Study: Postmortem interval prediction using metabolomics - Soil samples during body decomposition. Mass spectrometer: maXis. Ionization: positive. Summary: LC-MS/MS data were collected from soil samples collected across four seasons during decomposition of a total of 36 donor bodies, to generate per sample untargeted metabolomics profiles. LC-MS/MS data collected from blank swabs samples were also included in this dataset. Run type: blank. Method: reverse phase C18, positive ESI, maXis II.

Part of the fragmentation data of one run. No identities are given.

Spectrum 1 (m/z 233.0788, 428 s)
179.0536 107
233.0760 1000

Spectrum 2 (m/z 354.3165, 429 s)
131.0880 74
147.0871 44
313.2923 172
331.3018 1000
332.3023 249
333.2982 45
338.3409 319
349.3125 130
354.3159 952

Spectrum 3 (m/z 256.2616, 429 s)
97.0979 62
115.0761 61
139.0939 40
143.1062 91
148.1180 73
149.1359 101
153.1322 107
157.1575 84
163.1287 56
167.1492 59
195.1296 50
202.1208 72
213.1462 23
219.2036 89
221.1211 94
222.2285 67
237.1783 70
237.2221 57
237.2491 22
238.2279 33
241.2085 65
254.1930 65
256.2620 1000

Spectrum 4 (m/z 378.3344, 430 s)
126.0918 56
195.1255 68
197.1905 63
239.1718 46
263.2365 38
321.2028 35
327.2736 44
332.2887 34
336.2398 47
337.2241 46
338.1873 53
363.2425 47
376.1639 61
376.2797 79
376.3314 60
376.3603 41
378.3300 1000

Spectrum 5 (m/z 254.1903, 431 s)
95.0790 79
107.0921 69
111.1087 85
125.1298 102
170.0857 85
196.1087 173
197.8840 28
213.2212 39
237.2030 110
238.2097 23
254.1863 1000

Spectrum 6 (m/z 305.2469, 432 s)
121.0167 612
177.1679 694
195.1401 812
199.1742 1000
223.1173 388
247.1494 823
289.2707 435
303.1192 753
303.1643 459

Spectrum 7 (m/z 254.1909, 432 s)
129.0648 750
165.1527 1000
169.0993 947
183.1254 857
207.2117 1000
219.2005 357
219.2311 268
220.1324 947
235.2025 590
235.2575 411

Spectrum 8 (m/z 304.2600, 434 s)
149.0746 112
304.2594 1000

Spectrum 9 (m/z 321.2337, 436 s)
167.0535 583
213.9583 602
225.1827 102
233.1556 241
261.1149 343
297.0209 268
319.1193 454
319.1743 268
319.2284 713
319.2630 1000

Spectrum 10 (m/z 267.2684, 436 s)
83.0854 53
111.1137 272
117.0566 173
123.1199 392
137.1247 208
179.1435 78
185.1481 226
187.0479 184
221.2072 78
249.2308 177
249.2549 113
250.1823 325
251.2427 216
267.2650 1000

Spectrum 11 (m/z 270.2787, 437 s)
81.0634 5
97.1069 28
113.1032 29
155.1052 32
158.1517 60
159.1603 20
177.1642 33
191.8591 23
215.1462 22
216.1950 31
233.2215 17
234.8600 27
238.1537 24
251.2079 23
251.2388 25
252.2191 15
270.2783 1000

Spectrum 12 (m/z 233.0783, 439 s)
107.0488 527
135.1172 1000
